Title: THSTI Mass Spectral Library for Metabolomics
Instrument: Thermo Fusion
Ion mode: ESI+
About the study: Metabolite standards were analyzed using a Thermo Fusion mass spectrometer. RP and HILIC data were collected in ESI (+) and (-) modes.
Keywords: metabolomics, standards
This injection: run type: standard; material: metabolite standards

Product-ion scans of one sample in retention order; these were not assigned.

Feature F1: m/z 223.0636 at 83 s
(173.5182, 100);
(173.5277, 85);
(209.0134, 75);
(91.0581, 16);
(81.7034, 15);
(63.8600, 15);
(154.2819, 13);
(100.3428, 13);
(93.3438, 13);
(125.7100, 13);
(116.3596, 12);
(57.2443, 12);
(65.0090, 12);
(66.1798, 11);
(94.5840, 11)

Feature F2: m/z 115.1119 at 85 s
(91.0576, 100);
(90.9485, 27);
(96.9960, 20);
(81.0008, 10);
(95.0165, 8);
(92.0613, 7);
(92.0579, 6);
(103.1409, 6);
(108.9590, 6)

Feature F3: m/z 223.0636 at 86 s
(209.0133, 100);
(192.9657, 37);
(157.1285, 31);
(130.1414, 28);
(196.9597, 25);
(185.7790, 23)

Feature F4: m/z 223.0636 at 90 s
(209.0136, 100);
(86.0687, 23);
(104.8837, 22);
(190.7960, 20)

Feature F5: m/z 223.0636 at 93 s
(209.0132, 100);
(173.5215, 97);
(67.1942, 19);
(125.1900, 19);
(208.0288, 16);
(61.7107, 16);
(77.5647, 15);
(108.8055, 14)

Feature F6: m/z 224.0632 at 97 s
(173.5263, 100);
(209.0130, 28);
(211.0287, 21);
(176.6074, 17);
(151.6800, 16);
(58.2782, 15);
(71.7529, 15);
(66.3680, 15)

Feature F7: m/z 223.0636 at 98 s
(173.5229, 100);
(52.4029, 21);
(76.7356, 20);
(55.1953, 19);
(54.7667, 18);
(198.0379, 17);
(82.5293, 17);
(104.4563, 17);
(115.6914, 16);
(124.2501, 16);
(53.1731, 16);
(58.9910, 16);
(145.6154, 15);
(50.4452, 15);
(166.7506, 15);
(52.2274, 15);
(140.4286, 15);
(201.6211, 15)

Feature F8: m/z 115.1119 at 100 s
(91.0582, 100);
(90.9485, 23);
(96.9960, 16);
(95.0167, 7);
(81.0008, 6);
(50.9168, 4);
(51.9296, 4);
(56.9067, 4)

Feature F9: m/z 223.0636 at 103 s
(173.5217, 100);
(209.0126, 47);
(62.4821, 15);
(53.3971, 15);
(52.8241, 15);
(57.6643, 14);
(154.5825, 14);
(70.5429, 13);
(81.5070, 13);
(66.1679, 12);
(168.6293, 12);
(70.3498, 12);
(64.5727, 12);
(62.3732, 12);
(67.0408, 12);
(67.3387, 11);
(65.1409, 10)

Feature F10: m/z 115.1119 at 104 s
(91.0581, 100);
(95.0167, 19);
(90.9483, 16);
(96.9957, 9);
(81.0007, 5);
(108.9588, 5);
(105.9847, 5);
(79.0215, 5);
(58.0724, 4)

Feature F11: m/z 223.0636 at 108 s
(209.0131, 100);
(173.5187, 52);
(173.5275, 38);
(144.8299, 20);
(78.3692, 19);
(93.0035, 19);
(79.2352, 18);
(94.7270, 18);
(54.7958, 18);
(67.3877, 18);
(66.6153, 17);
(52.6524, 17)

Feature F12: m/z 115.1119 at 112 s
(91.0576, 100);
(90.9483, 15);
(95.0165, 15);
(96.9958, 9);
(108.9590, 9);
(81.0009, 6);
(92.0577, 5);
(59.9754, 4)

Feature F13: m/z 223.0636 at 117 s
(173.5249, 100);
(91.0579, 30);
(92.4952, 24);
(209.0136, 22);
(55.1796, 21);
(59.7644, 21);
(202.3108, 20);
(195.4740, 20);
(51.4767, 20);
(204.4828, 20);
(137.5675, 20);
(82.5895, 20);
(78.0102, 19);
(61.5707, 19);
(56.6786, 18);
(76.7873, 18)

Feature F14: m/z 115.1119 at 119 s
(91.0582, 100);
(95.0168, 21);
(90.9483, 18);
(108.9588, 12);
(96.9960, 8);
(81.0007, 8);
(82.0547, 5);
(105.0738, 5);
(92.0576, 5);
(89.9620, 4)

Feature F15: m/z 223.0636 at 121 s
(209.0134, 100);
(180.1752, 22);
(91.9470, 21);
(161.8575, 21)

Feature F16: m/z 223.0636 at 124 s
(209.0131, 100);
(91.0582, 24);
(84.9986, 19);
(162.8176, 19);
(161.8146, 18);
(117.1538, 17);
(146.0115, 16)

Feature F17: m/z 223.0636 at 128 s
(173.5230, 100);
(209.0136, 33);
(64.3715, 8);
(151.8171, 8);
(81.6422, 8);
(124.5400, 8);
(84.4816, 7);
(143.1701, 7);
(54.6670, 7)

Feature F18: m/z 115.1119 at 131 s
(91.0582, 100);
(90.9485, 22);
(96.9961, 19);
(95.0167, 18);
(81.0009, 7);
(93.0374, 5);
(108.9589, 4);
(55.0346, 4);
(112.0941, 4)

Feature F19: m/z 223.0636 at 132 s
(209.0133, 100);
(91.0582, 19);
(131.8924, 16);
(68.0597, 15)

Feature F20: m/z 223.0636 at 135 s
(209.0133, 100);
(91.0580, 22);
(189.0555, 22);
(67.9718, 21);
(114.0874, 20);
(192.8983, 20);
(75.8991, 18)

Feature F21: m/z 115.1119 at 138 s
(91.0582, 100);
(90.9484, 19);
(96.9960, 18);
(81.0009, 10);
(95.0165, 9);
(108.9590, 7);
(93.0371, 5);
(82.9397, 4)

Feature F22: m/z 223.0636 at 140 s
(209.0138, 100);
(70.9521, 29);
(163.7964, 28);
(56.9738, 24);
(154.9099, 23);
(55.9749, 22);
(74.9881, 22);
(50.9666, 21);
(83.0243, 20)

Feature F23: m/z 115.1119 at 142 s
(91.0582, 100);
(90.9485, 21);
(96.9961, 20);
(95.0165, 8);
(108.9590, 6);
(81.0009, 6);
(96.8721, 4);
(54.8948, 4)

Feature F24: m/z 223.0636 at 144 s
(209.0136, 100);
(67.9339, 21);
(187.8957, 19);
(72.9799, 19);
(201.2070, 18);
(81.0194, 17)

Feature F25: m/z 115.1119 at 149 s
(91.0582, 100);
(90.9485, 28);
(96.9960, 16);
(81.0009, 10);
(95.0168, 9);
(93.0374, 7);
(108.9591, 6);
(56.9277, 4)

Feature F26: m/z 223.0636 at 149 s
(209.0132, 100);
(52.0624, 23);
(58.9292, 22);
(59.0916, 22);
(176.8140, 21);
(196.0554, 20)

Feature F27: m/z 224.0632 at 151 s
(209.0135, 100);
(155.9759, 30);
(91.0578, 23);
(181.9427, 22);
(78.9255, 22);
(98.9902, 22);
(110.9468, 21)

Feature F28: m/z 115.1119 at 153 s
(91.0582, 100);
(96.9960, 20);
(90.9485, 19);
(81.0010, 8);
(95.0165, 7);
(108.9590, 6);
(92.0577, 5);
(95.9920, 4);
(50.0790, 3)

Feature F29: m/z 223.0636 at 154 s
(209.0135, 100);
(207.0334, 35);
(148.9151, 27);
(164.8536, 27);
(151.1318, 23)

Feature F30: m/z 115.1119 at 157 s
(91.0582, 100);
(90.9485, 24);
(95.0166, 14);
(96.9960, 14);
(93.0373, 8);
(108.9590, 8);
(81.0009, 7);
(92.0576, 5);
(57.0185, 4);
(68.0130, 3)

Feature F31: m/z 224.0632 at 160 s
(209.0128, 100);
(57.9858, 50);
(123.9381, 46);
(85.9021, 46)

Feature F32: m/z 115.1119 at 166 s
(91.0576, 100);
(90.9485, 19);
(96.9960, 17);
(81.0009, 9);
(95.0167, 9);
(108.9590, 6);
(93.0374, 6);
(61.0621, 4);
(98.0850, 4)

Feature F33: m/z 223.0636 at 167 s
(209.0134, 100);
(112.1496, 24);
(92.1121, 24);
(100.9638, 24);
(148.9400, 22);
(56.9102, 22);
(122.9831, 22);
(138.1533, 22);
(167.0309, 20);
(101.1199, 19)

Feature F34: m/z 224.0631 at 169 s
(209.0124, 100);
(142.8173, 93);
(175.0011, 93);
(55.9900, 90);
(134.0611, 88);
(201.9687, 88)

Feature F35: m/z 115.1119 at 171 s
(91.0582, 100);
(96.9960, 20);
(90.9485, 17);
(95.0166, 14);
(81.0011, 6);
(96.9928, 5);
(91.9308, 5);
(93.0373, 5);
(92.0576, 4);
(65.9446, 4)

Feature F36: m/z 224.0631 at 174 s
(209.0131, 100);
(156.8656, 51);
(103.9614, 47)

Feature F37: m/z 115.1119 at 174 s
(91.0576, 100);
(81.0010, 17);
(90.9485, 17);
(96.9960, 16);
(95.0165, 12);
(92.0613, 4);
(92.0752, 4);
(108.9593, 4)

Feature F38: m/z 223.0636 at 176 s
(209.0133, 100);
(173.5259, 76);
(77.3500, 20);
(142.4204, 19);
(166.4738, 18);
(51.4024, 17);
(130.1380, 17);
(67.4374, 16);
(68.3964, 16);
(50.4876, 15);
(50.6621, 15);
(92.6129, 15);
(77.8824, 14)

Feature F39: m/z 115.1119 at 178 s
(91.0576, 100);
(90.9487, 20);
(96.9960, 20);
(95.0168, 18);
(81.0008, 11);
(93.0371, 6);
(92.0578, 5);
(106.0363, 4)

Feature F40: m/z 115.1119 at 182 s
(91.0576, 100);
(90.9485, 19);
(95.0168, 15);
(108.9588, 11);
(96.9958, 11);
(92.0575, 4)

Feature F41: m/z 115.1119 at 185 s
(91.0576, 100);
(90.9485, 29);
(96.9960, 28);
(95.0165, 18);
(81.0009, 8);
(108.9590, 7);
(93.0375, 5);
(101.9965, 5);
(67.8800, 5);
(90.9456, 5);
(86.8801, 5);
(77.0060, 5);
(66.8818, 5)

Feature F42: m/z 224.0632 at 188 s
(209.0129, 100);
(155.9757, 63);
(199.7710, 48);
(192.9429, 47);
(117.9109, 41);
(83.8783, 40)

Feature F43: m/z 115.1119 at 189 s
(91.0582, 100);
(90.9485, 23);
(96.9960, 19);
(95.0165, 11);
(81.0007, 6);
(87.8669, 6);
(73.0212, 5);
(79.0219, 5);
(89.9405, 5);
(65.9653, 5);
(59.0580, 4)

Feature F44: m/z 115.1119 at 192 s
(91.0577, 100);
(96.9959, 21);
(90.9485, 21);
(81.0008, 9);
(95.0167, 9);
(92.0579, 8);
(108.9591, 7);
(71.0596, 5);
(88.0270, 5)

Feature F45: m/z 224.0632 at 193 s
(209.0134, 100);
(188.2114, 24);
(88.9504, 24);
(218.1234, 22)

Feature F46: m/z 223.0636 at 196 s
(209.0134, 100);
(91.0578, 29);
(94.0180, 25);
(80.9596, 21);
(98.8687, 20)

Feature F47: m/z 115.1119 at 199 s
(91.0576, 100);
(90.9484, 12);
(95.0165, 11);
(108.9590, 7);
(81.0008, 7);
(56.0021, 5)

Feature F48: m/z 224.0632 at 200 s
(209.0130, 100);
(129.9598, 59);
(128.8347, 56);
(51.0403, 52);
(99.1215, 50)

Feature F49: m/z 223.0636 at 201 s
(209.0131, 100);
(195.9827, 20);
(76.9718, 19);
(86.9442, 17)

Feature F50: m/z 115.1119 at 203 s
(91.0582, 100);
(90.9484, 25);
(96.9960, 23);
(95.0165, 12);
(81.0009, 9);
(108.9589, 8);
(93.0370, 6);
(91.8660, 6);
(90.9452, 6)

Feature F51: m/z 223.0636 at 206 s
(173.5202, 100);
(209.0131, 42);
(211.9295, 19);
(59.6274, 19);
(72.2521, 19);
(102.5212, 18);
(138.7695, 17);
(67.2745, 17);
(52.5423, 15)

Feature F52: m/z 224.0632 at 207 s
(209.0128, 100);
(103.0218, 60);
(172.9171, 50);
(211.9215, 49)

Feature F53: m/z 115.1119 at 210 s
(91.0582, 100);
(96.9961, 22);
(90.9482, 12);
(95.0165, 8);
(108.9590, 7);
(94.1289, 7);
(57.9181, 5)

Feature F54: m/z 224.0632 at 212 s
(173.5233, 100);
(209.0136, 28);
(72.2473, 15);
(101.5794, 14);
(165.1525, 14);
(84.0939, 12)

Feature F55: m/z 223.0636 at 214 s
(209.0132, 100);
(87.8665, 23);
(106.0872, 23);
(70.9741, 23);
(95.0948, 22);
(77.0669, 20)

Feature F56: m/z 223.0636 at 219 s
(173.5197, 100);
(209.0131, 28);
(97.6356, 26);
(73.1590, 26);
(59.8111, 25);
(96.2504, 25);
(81.3214, 24);
(64.1701, 23);
(56.3813, 22);
(104.8401, 22);
(65.6458, 22);
(130.3894, 20);
(103.0834, 20);
(55.5581, 20);
(85.4441, 20);
(64.7733, 20);
(69.5426, 20)

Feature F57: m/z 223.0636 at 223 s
(209.0133, 100);
(173.5200, 56);
(173.5273, 39);
(55.2507, 28);
(74.0524, 25);
(107.7952, 25);
(64.2502, 24);
(124.7179, 23);
(131.5322, 23);
(86.3258, 21)

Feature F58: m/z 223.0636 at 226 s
(209.0134, 100);
(202.0310, 27);
(93.0720, 23);
(59.9505, 23);
(96.1056, 23);
(51.0239, 23)

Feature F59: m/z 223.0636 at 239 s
(209.0125, 100);
(120.8566, 53);
(54.9011, 49);
(146.9287, 44);
(133.9995, 44);
(174.1489, 42)

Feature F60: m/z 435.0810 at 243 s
(189.0072, 100);
(170.9966, 30);
(207.0177, 28);
(303.0389, 12);
(285.0278, 5)

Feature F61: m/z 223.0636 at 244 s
(108.9149, 100);
(90.9041, 93);
(209.0134, 32);
(190.8791, 17)

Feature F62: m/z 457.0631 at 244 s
(210.9910, 100);
(229.0013, 57);
(343.0218, 19);
(192.9796, 19);
(307.0113, 14);
(75.8791, 12);
(435.7063, 12);
(109.0795, 10)

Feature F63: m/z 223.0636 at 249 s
(209.0131, 100);
(139.0831, 28);
(183.0409, 25);
(114.1029, 23)
